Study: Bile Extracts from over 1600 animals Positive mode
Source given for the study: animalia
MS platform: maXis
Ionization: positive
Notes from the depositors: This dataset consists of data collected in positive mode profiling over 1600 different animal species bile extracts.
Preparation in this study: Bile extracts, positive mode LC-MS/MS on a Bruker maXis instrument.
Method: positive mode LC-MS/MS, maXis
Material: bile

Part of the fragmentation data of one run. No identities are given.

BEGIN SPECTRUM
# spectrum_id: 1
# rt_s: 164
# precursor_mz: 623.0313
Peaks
125.9916/6
204.9752/5
269.9403/5
287.9478/5
289.9416/11
290.9292/6
311.9478/5
329.9565/5
331.9501/12
333.9500/5
351.9616/13
353.9551/6
373.9615/4
393.9698/29
395.9630/5
413.9757/18
415.9704/16
416.9654/4
455.9873/24
457.9836/9
475.9938/30
477.9890/45
478.9815/6
540.0051/100
541.0096/14
558.0170/39
559.0256/5
623.0312/98
END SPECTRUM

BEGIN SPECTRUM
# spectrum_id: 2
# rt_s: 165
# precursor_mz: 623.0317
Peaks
204.9751/4
269.9388/5
287.9473/5
289.9405/7
290.9315/4
291.9302/4
311.9459/4
329.9567/5
331.9508/10
333.9486/5
351.9587/10
352.9458/4
353.9532/4
373.9631/5
393.9709/23
395.9630/4
413.9757/16
415.9702/13
455.9857/18
457.9846/6
475.9945/21
477.9889/39
478.9849/6
540.0053/100
541.0089/12
558.0181/36
559.0187/4
623.0320/86
END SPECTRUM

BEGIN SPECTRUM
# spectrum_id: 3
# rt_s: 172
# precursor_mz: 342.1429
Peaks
105.0056/5
105.0350/100
106.0322/21
123.0569/3
124.0240/4
174.0966/10
175.0885/12
180.0555/3
185.0978/3
202.0961/10
220.1004/3
221.1005/4
224.1267/3
226.0847/6
235.0476/4
238.0935/3
240.0877/3
243.1118/3
254.0801/6
268.0731/3
268.1000/6
285.1219/4
327.0786/4
END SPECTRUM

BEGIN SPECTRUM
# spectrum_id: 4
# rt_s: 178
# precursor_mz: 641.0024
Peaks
186.9574/9
250.9276/6
255.0681/6
305.0777/8
310.9747/7
506.5105/6
510.8914/6
540.0197/12
558.0784/5
582.0046/12
583.0270/5
601.9243/9
602.0222/100
602.9859/14
603.0251/11
609.2796/9
637.8050/6
637.9468/6
640.9976/15
END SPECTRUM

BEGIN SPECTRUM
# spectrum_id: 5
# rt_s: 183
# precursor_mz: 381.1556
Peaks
106.0292/8
131.1362/3
144.0429/100
145.0468/17
152.0515/6
154.0809/4
161.0734/4
174.0772/4
174.8942/4
175.0974/10
192.0603/5
202.0803/8
202.1048/3
208.0739/3
220.1017/6
221.0880/10
238.1184/9
239.1160/4
240.0401/3
252.0315/4
285.0912/3
287.0764/4
302.1098/3
312.9446/3
313.0858/4
331.2172/14
349.9569/3
363.1257/3
END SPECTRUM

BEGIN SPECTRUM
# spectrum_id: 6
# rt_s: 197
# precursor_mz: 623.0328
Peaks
125.9920/5
204.9737/4
274.9335/4
287.9478/6
289.9421/7
290.9290/4
309.9537/4
311.9474/4
329.9598/4
331.9536/13
333.9471/4
351.9590/11
353.9585/5
373.9664/4
393.9712/24
395.9697/4
413.9774/16
415.9725/14
455.9882/19
457.9840/7
475.9943/24
477.9895/43
478.9878/6
540.0061/100
541.0124/13
558.0184/34
559.0218/5
623.0325/93
END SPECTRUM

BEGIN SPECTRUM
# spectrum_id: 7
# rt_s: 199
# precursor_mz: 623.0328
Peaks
125.9914/4
255.1146/5
256.1153/4
269.9355/4
287.9471/5
289.9427/7
290.9254/6
291.9407/5
301.1169/4
302.1177/4
331.9508/11
351.9586/12
353.9551/6
373.9634/5
393.9697/24
411.9804/4
413.9748/13
415.9741/14
455.9906/22
457.9829/8
475.9945/25
477.9889/38
478.9887/7
540.0059/100
541.0143/12
558.0167/34
559.0198/4
623.0325/99
END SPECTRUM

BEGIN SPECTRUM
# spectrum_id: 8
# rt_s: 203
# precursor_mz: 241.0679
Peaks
105.0361/6
120.0449/10
130.0609/7
134.0600/14
143.0460/6
145.0522/6
145.0788/11
148.0344/14
162.0195/5
162.0560/37
163.0751/5
170.0701/26
172.0882/94
173.0994/11
180.0543/20
187.0509/5
190.0608/6
190.1040/9
197.0883/8
198.0682/47
199.0947/6
200.0824/9
203.1069/5
208.0454/6
208.0681/8
216.0773/100
217.0806/9
227.0815/6
END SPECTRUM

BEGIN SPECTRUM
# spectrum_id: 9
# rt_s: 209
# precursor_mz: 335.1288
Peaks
136.0774/7
144.0425/7
147.0921/8
161.0694/7
201.0725/8
203.0753/11
214.0810/8
217.0987/29
220.0729/8
226.0896/7
227.0852/8
229.1008/12
230.9712/11
234.9862/8
241.0919/10
248.9827/25
249.9870/11
255.0646/100
255.1129/19
256.0697/27
257.0888/7
261.0968/13
266.9940/26
267.9964/9
271.1123/10
273.1249/8
303.1093/15
304.1130/8
END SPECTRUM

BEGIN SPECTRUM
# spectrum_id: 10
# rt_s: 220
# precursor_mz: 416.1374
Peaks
126.0228/14
153.0553/13
183.0648/31
188.0831/12
189.0936/13
197.0803/38
199.0763/22
203.1086/18
206.0545/14
211.0594/47
213.0649/13
213.0994/13
217.0845/32
220.0659/14
221.0762/20
227.0649/12
231.1013/100
232.1096/14
234.0832/11
235.0739/16
235.1000/24
245.0882/11
247.0978/20
249.1124/30
259.0861/29
263.0853/11
263.1311/37
291.1237/53
END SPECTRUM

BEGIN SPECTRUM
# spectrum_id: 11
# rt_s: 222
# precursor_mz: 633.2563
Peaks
227.0879/4
227.1087/4
241.0461/3
241.0956/11
242.0888/5
255.1124/100
256.0843/3
256.1158/17
257.1277/8
283.1083/25
284.0635/3
301.1159/70
302.0791/3
302.1219/11
303.1318/4
323.0961/3
357.0790/3
END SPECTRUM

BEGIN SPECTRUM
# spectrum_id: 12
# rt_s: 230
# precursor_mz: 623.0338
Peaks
125.9920/5
245.9368/3
287.9456/5
289.9436/9
290.9252/4
291.9371/4
329.9586/5
331.9547/11
333.9474/5
351.9613/9
353.9544/6
373.9562/5
393.9713/20
395.9691/4
413.9740/15
415.9715/12
416.9620/4
455.9868/19
457.9815/6
475.9937/23
477.9893/38
478.9906/6
493.9998/3
540.0070/100
541.0102/12
558.0177/32
559.0255/5
623.0317/86
END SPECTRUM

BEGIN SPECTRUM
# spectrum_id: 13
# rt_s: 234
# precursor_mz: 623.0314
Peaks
125.9912/4
248.9799/3
269.9339/5
287.9456/5
289.9384/7
290.9276/4
291.9373/4
329.9593/4
331.9549/12
333.9496/5
351.9606/10
352.9453/4
353.9523/5
373.9633/5
393.9690/24
395.9643/4
413.9793/17
415.9707/14
455.9862/22
457.9849/6
475.9939/21
477.9872/38
478.9787/6
540.0073/100
541.0106/13
558.0186/32
559.0188/4
623.0313/90
END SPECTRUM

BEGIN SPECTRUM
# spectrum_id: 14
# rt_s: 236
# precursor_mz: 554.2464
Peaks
120.0843/8
147.9583/7
148.0030/43
150.0011/6
241.1411/6
319.2424/6
357.2271/7
358.1395/6
375.1970/7
375.2304/6
393.2399/18
470.1585/7
471.1769/7
482.2361/7
487.1584/12
488.1667/9
498.1895/8
500.2344/27
501.2206/11
516.1884/7
518.2226/22
519.2247/6
519.2459/7
520.2059/6
536.2418/25
537.2398/9
552.2474/9
554.2427/100
END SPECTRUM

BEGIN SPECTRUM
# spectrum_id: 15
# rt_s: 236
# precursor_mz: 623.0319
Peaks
125.9921/4
248.9793/4
269.9356/6
287.9489/6
289.9451/9
290.9294/4
311.9454/5
329.9554/5
331.9524/15
333.9482/6
351.9594/11
352.9419/4
353.9553/7
373.9639/4
393.9203/4
393.9696/22
413.9761/16
415.9693/13
455.9875/21
457.9772/6
475.9921/25
477.9900/41
478.9884/6
540.0057/100
541.0102/11
558.0163/34
559.0179/4
623.0336/80
END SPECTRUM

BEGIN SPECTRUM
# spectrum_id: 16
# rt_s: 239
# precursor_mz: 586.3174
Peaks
126.0212/23
147.1214/12
149.1362/7
159.1180/9
175.1471/7
199.1506/9
201.1458/7
201.1686/8
213.1632/8
253.1891/9
255.2089/100
256.2094/25
260.0616/7
271.2065/8
283.2441/8
347.2403/10
353.2459/44
354.2013/9
354.2473/16
365.2504/32
366.2478/12
371.2539/26
389.2568/11
478.2476/40
479.2606/18
490.2678/22
496.2523/9
558.0067/13
END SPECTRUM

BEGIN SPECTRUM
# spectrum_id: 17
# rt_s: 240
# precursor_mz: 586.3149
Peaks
126.0203/32
148.0052/9
194.0099/14
201.1650/10
253.1926/22
254.2027/12
255.1161/9
255.2108/100
256.2149/13
271.2071/18
307.2246/9
335.2231/8
347.2342/12
353.2423/38
354.2498/27
365.2451/22
371.2581/21
383.2567/12
389.2718/16
460.2579/10
478.2030/10
478.2571/21
479.2603/13
490.2405/11
490.2702/13
496.2781/16
532.1747/8
558.0184/22
END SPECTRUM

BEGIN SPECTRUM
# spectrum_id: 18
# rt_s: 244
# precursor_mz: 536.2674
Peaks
148.0039/100
159.1214/8
187.1110/4
201.1676/5
319.2384/6
333.1278/4
336.2091/6
337.2500/10
375.2210/4
393.2349/10
394.2527/4
395.2554/7
411.2494/8
461.2602/5
462.2682/6
463.2603/5
484.2456/14
485.2473/8
489.1583/5
500.2266/8
501.2520/4
502.2617/8
503.2695/7
516.1949/6
517.1453/4
518.2076/10
520.2617/13
534.2206/27
END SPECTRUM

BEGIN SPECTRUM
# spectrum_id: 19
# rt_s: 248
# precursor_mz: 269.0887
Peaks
109.0413/4
175.0589/7
181.0783/3
185.0695/3
199.0852/4
203.0585/4
209.0718/23
229.0768/94
230.0786/16
234.0568/4
249.0829/27
250.0860/4
253.0568/20
254.0659/12
266.0486/4
269.0888/100
END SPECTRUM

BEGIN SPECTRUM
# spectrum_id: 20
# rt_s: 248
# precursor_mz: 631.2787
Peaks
229.0931/7
255.1078/26
256.1144/10
271.1076/15
283.1154/6
285.1252/10
299.0950/9
301.1269/6
307.0994/6
311.0983/6
311.1366/14
313.1142/13
315.1377/10
325.1395/9
325.1604/9
462.2619/15
478.1944/7
488.2308/7
577.2454/10
580.2336/7
581.2404/10
585.2514/11
595.2563/100
596.1884/8
596.2573/36
597.2754/9
613.2510/32
614.2601/18
END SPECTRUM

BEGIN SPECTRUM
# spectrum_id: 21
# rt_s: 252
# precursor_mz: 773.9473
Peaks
337.2503/18
338.2545/5
462.2659/100
463.2684/28
464.2645/9
480.2752/51
481.2814/17
482.2791/6
498.2872/19
499.2881/7
516.2982/19
517.2985/5
END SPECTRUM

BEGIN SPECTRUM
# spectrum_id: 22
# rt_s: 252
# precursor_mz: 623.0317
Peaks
125.9910/4
269.9359/4
287.9472/5
289.9411/7
290.9287/4
291.9362/4
309.9517/4
311.9482/4
329.9555/5
331.9546/13
333.9486/4
351.9608/10
353.9552/6
373.9629/4
393.9689/26
395.9673/5
413.9768/15
415.9698/14
455.9860/19
457.9841/7
475.9923/24
477.9892/40
478.9871/5
540.0067/100
541.0079/12
558.0159/32
559.0221/4
623.0316/93
END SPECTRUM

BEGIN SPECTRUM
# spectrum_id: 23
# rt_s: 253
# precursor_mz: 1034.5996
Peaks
337.2507/6
462.2658/100
463.2693/33
464.2672/10
480.2761/63
481.2798/21
482.2776/6
498.2865/19
499.2911/6
516.2977/44
517.3007/14
518.2994/5
END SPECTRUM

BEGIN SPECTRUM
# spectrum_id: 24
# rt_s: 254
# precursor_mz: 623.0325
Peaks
125.9918/4
269.9375/4
287.9474/5
289.9424/7
290.9282/4
291.9384/4
331.9543/14
333.9505/4
351.9585/10
353.9556/4
373.9626/4
393.9707/23
395.9673/4
413.9764/16
415.9707/14
455.9875/20
457.9838/7
475.9941/25
477.9900/38
478.9869/5
540.0061/100
541.0086/11
558.0171/32
559.0198/5
623.0323/96
END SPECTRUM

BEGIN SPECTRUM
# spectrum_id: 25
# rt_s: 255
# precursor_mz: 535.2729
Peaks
126.0242/52
145.0990/29
148.0015/87
159.1199/38
161.1272/49
173.1312/33
185.1304/26
189.1562/36
201.1629/70
253.1870/33
319.2469/31
337.2520/38
381.3165/35
399.3235/32
400.2953/44
462.2620/100
463.2738/29
464.2479/29
464.2838/29
465.2616/24
480.2636/33
484.2538/40
500.1911/25
502.2537/38
516.1903/28
518.2222/61
520.1918/26
520.2377/39
END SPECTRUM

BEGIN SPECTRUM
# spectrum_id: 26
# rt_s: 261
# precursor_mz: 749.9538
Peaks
339.2655/3
464.2805/100
465.2834/31
466.2818/9
482.2912/12
483.2951/4
END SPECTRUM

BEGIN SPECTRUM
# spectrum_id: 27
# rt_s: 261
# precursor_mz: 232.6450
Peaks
105.0671/8
107.0866/15
108.0127/16
109.1030/7
119.0878/14
121.0991/7
126.0221/100
127.0274/5
131.0872/8
133.1022/11
135.1190/12
143.0856/7
145.1031/18
147.1144/26
149.1345/6
159.0957/5
159.1188/21
161.1343/22
171.1143/6
173.1313/11
177.1233/9
185.1320/10
187.1481/10
189.1634/8
199.1510/8
201.1591/9
211.1434/7
213.1647/7
END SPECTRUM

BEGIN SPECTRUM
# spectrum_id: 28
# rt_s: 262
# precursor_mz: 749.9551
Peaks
339.2683/4
464.2809/100
465.2841/29
466.2826/8
482.2931/12
483.2946/3
END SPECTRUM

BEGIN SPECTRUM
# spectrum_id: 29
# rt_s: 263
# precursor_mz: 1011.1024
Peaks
462.2674/9
464.2816/100
465.2857/27
466.2837/10
480.2754/10
481.2820/4
482.2931/44
483.2965/14
484.2937/3
498.2874/8
500.3004/16
501.3008/4
504.2746/8
516.2955/11
522.2854/73
523.2885/23
524.2831/6
999.6110/9
1000.6068/6
1001.6063/3
END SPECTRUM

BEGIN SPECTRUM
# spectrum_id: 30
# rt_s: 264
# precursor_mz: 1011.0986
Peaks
462.2675/9
464.2808/100
465.2833/28
466.2832/9
480.2785/8
481.2788/4
482.2911/39
483.2939/12
484.2934/4
486.2669/3
498.2884/6
500.3036/17
501.3071/5
504.2790/8
516.2958/11
522.2854/82
523.2864/23
524.2888/8
999.6089/8
1000.6055/5
END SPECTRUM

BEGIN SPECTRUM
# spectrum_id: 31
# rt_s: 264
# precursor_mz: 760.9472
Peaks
339.2660/4
462.2673/3
464.2797/100
465.2860/31
466.2849/11
467.2917/3
482.2902/14
483.2964/5
486.2635/27
487.2669/7
504.2759/27
505.2766/7
506.2767/4
522.2851/59
523.2886/22
524.2861/6
END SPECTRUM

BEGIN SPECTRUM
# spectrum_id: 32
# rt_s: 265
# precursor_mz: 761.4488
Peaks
148.0039/6
339.2666/4
464.2807/100
465.2848/34
466.2828/8
482.2919/13
483.2927/5
486.2645/29
487.2688/7
500.2978/3
504.2751/28
505.2767/9
522.2838/66
523.2920/20
524.2911/6
END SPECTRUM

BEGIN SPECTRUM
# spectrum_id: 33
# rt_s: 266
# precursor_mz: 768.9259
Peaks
201.1642/5
339.2721/7
464.2793/100
465.2829/29
466.2864/8
482.2986/6
502.2361/6
504.2660/4
522.2822/7
END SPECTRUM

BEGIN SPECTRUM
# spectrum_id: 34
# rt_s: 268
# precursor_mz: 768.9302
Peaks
201.1656/3
339.2668/6
464.2812/100
465.2852/29
466.2857/11
482.2978/6
486.2539/3
502.2282/7
504.2728/4
522.2880/9
523.2844/3
END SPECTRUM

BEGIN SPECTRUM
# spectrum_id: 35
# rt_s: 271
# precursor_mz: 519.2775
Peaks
126.0214/11
148.0039/47
161.1313/8
163.1487/4
175.1480/6
189.1624/4
201.1630/21
202.1711/5
208.0646/9
215.1798/10
288.1201/4
302.1454/4
314.1392/3
321.2541/5
339.2663/18
340.2724/3
354.1756/4
361.2444/3
382.1973/5
462.2691/5
464.2808/100
465.2844/32
466.2850/9
486.2622/78
487.2684/8
502.2277/50
503.2296/12
504.2731/17
END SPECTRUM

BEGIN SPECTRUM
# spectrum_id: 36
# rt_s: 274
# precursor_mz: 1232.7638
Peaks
412.2816/15
413.2810/7
430.2468/9
430.2950/29
431.3057/11
448.2590/12
448.3048/27
449.2978/7
449.3244/7
464.2782/100
465.2817/31
466.2530/16
466.3166/96
467.3005/36
467.3183/38
482.2246/11
482.2896/58
483.2978/24
484.2944/9
500.2978/29
501.3098/24
965.3953/7
965.6163/30
966.6113/13
999.6143/41
1000.6236/27
1001.5955/11
1002.6051/7
END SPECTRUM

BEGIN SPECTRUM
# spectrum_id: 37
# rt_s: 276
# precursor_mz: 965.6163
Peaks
229.1447/6
253.2537/6
264.1226/6
285.2366/6
319.2393/15
337.2351/13
338.2137/6
338.2477/22
339.2713/6
412.2825/100
413.2930/45
414.2585/6
414.2930/13
430.1811/11
430.2967/75
431.2932/21
448.2936/26
449.3099/10
464.2803/34
465.2155/6
465.2535/10
465.2877/18
466.2731/6
466.3173/19
467.2648/8
467.3098/11
482.3055/9
522.2853/10
END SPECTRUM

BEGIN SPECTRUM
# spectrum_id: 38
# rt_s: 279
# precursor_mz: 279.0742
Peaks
105.0377/2
107.0864/4
108.0967/3
188.0723/4
193.1005/3
210.0497/3
210.0799/7
211.0693/4
219.1699/5
239.0612/6
251.0810/3
257.9908/3
259.0644/9
264.0468/20
265.0498/4
267.0015/3
272.9576/2
279.0749/100
END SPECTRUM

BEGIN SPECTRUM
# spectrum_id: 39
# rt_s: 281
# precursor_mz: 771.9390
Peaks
201.1647/5
208.0653/4
339.2659/7
340.2674/3
464.2798/100
465.2845/37
466.2800/13
467.2881/3
482.2954/9
486.2644/18
487.2754/5
502.2254/9
503.2283/4
504.2003/4
504.2643/16
505.2780/5
520.2296/3
522.2145/5
522.2850/40
523.2880/16
524.2759/6
544.2728/5
END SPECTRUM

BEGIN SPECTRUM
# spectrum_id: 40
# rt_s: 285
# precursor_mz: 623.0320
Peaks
125.9912/4
204.9783/4
245.9375/3
269.9340/4
287.9460/5
289.9443/7
290.9277/4
291.9364/5
329.9567/4
331.9539/13
333.9465/5
351.9592/9
353.9521/5
373.9645/6
393.9700/21
395.9661/4
413.9758/16
415.9705/16
455.9860/21
457.9809/8
475.9916/23
477.9879/39
478.9864/5
540.0060/100
541.0089/14
558.0172/34
559.0234/4
623.0322/95
END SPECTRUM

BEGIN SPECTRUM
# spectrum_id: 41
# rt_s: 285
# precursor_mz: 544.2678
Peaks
126.0272/3
137.0953/2
145.1069/2
147.1174/3
150.0279/2
173.1312/2
184.0795/2
242.0077/5
244.0157/2
375.2462/2
409.1464/2
490.3004/2
502.2483/2
506.2304/2
507.3049/2
508.2418/3
510.2069/2
518.2065/6
520.2399/3
524.2454/2
526.2488/5
527.2571/4
528.2413/3
538.2577/3
541.2405/2
542.2443/5
542.3939/3
544.2679/100
END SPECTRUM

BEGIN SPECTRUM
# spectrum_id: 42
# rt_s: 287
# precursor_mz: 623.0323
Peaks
269.9357/4
287.9460/5
289.9405/6
290.9210/4
291.9333/4
292.9240/4
329.9525/4
331.9515/12
351.9568/9
353.9549/7
373.9668/4
393.9692/24
413.9752/14
415.9703/14
455.9844/18
457.9832/8
475.9961/25
477.9898/40
478.9854/5
540.0056/100
541.0042/15
558.0181/37
559.0191/4
623.0312/99
END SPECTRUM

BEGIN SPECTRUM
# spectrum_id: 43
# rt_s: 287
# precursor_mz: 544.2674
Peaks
145.1021/3
184.0742/5
199.1474/2
244.0242/2
287.1474/2
310.0670/2
323.2398/2
336.0740/2
337.2341/3
339.2625/4
365.2805/3
388.1198/2
389.1660/2
464.2471/2
490.2975/4
492.2200/2
502.2137/4
511.1647/2
518.1810/4
518.2162/7
519.2090/3
524.2364/2
526.2514/8
527.2663/3
538.2377/4
541.2576/2
542.2425/5
544.2681/100
END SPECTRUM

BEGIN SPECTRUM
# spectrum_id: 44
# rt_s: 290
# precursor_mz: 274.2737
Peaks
106.0897/8
108.0806/5
121.1045/4
136.1151/5
155.0437/4
175.1085/5
191.1423/4
193.1636/5
205.9524/5
218.0084/6
221.0146/4
231.2448/5
242.0056/5
242.9940/8
256.2577/14
274.2699/100
END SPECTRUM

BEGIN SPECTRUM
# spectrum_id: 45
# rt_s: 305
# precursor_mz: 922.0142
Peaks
114.0689/3
140.0630/5
159.1209/4
243.1825/2
255.2099/3
321.2631/3
356.2962/9
357.3080/2
382.2138/3
399.3271/6
414.2065/3
414.2989/8
415.3048/6
417.3538/3
472.2768/3
479.2701/3
502.2958/12
503.2867/4
520.2289/2
520.3090/7
521.3168/4
526.2574/4
531.3497/3
532.3071/4
544.2415/2
789.9864/3
791.0137/3
922.0170/100
END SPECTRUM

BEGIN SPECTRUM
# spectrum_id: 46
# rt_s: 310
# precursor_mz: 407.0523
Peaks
207.1226/3
255.0457/5
273.0688/3
280.0419/4
287.0801/4
294.9850/4
295.0676/100
296.0396/3
296.0668/12
307.0882/8
326.0812/3
327.0960/74
328.0935/12
338.2566/3
END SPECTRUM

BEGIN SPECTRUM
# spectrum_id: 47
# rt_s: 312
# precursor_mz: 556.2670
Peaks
126.0218/10
133.0994/8
142.9371/9
148.0074/7
149.1113/7
161.1314/11
163.1502/11
175.1481/8
177.0931/8
184.0788/7
185.1256/11
187.1562/9
203.1198/7
211.1487/11
239.1793/8
253.1995/14
255.2106/7
283.2471/10
321.2540/14
457.3221/17
458.3255/10
502.2900/17
503.2616/9
518.2019/13
522.3222/9
524.2388/9
554.2164/10
556.2652/100
END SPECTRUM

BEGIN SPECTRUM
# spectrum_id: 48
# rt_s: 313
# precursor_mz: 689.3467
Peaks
126.0221/23
146.0598/61
147.0634/7
149.1350/5
161.1301/8
163.1521/5
173.1337/5
175.1513/6
177.1263/7
189.1651/11
190.0508/33
201.1616/26
202.1574/6
208.0570/23
213.1639/6
215.1763/17
276.1279/6
288.1195/5
302.1404/13
314.1457/8
321.2585/11
328.1663/7
339.2661/35
340.2727/6
382.2085/6
464.2817/100
465.2849/21
466.2751/12
END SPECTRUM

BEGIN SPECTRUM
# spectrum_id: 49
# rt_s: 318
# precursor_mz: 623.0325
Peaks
125.9903/5
287.9476/6
289.9409/6
290.9263/6
291.9356/4
331.9558/10
333.9471/4
351.9605/9
353.9523/5
373.9673/4
393.9691/25
395.9626/5
413.9802/18
414.9656/4
415.9710/12
455.9843/20
457.9837/7
475.9956/23
477.9883/38
478.9735/4
538.2391/3
540.0060/100
541.0072/13
558.0163/34
559.0214/4
623.0336/93
END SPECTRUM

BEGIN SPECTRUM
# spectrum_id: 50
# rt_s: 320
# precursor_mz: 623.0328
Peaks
125.9920/4
269.9361/4
287.9509/5
289.9413/7
290.9245/6
291.9398/4
309.9568/4
311.9504/4
331.9563/11
351.9598/8
353.9530/4
373.9664/5
393.9696/22
395.9673/4
413.9755/15
414.9622/4
415.9746/18
455.9873/18
457.9803/6
475.9947/26
477.9896/41
478.9873/4
540.0064/100
541.0109/14
558.0167/31
559.0085/4
602.0172/4
623.0319/95
END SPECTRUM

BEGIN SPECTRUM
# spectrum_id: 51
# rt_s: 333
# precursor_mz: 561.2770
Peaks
104.0810/3
104.1082/3
119.0894/4
133.1040/4
141.0215/4
142.9381/100
144.9392/4
146.9809/6
147.1103/6
148.0034/8
160.9502/5
164.9190/3
173.1317/5
184.0769/6
185.1372/5
201.1485/4
287.2253/4
297.2524/4
327.0837/4
441.3072/6
442.3420/4
481.3199/6
505.2354/18
506.3184/5
526.2783/4
528.3098/4
559.2537/4
561.2762/16
END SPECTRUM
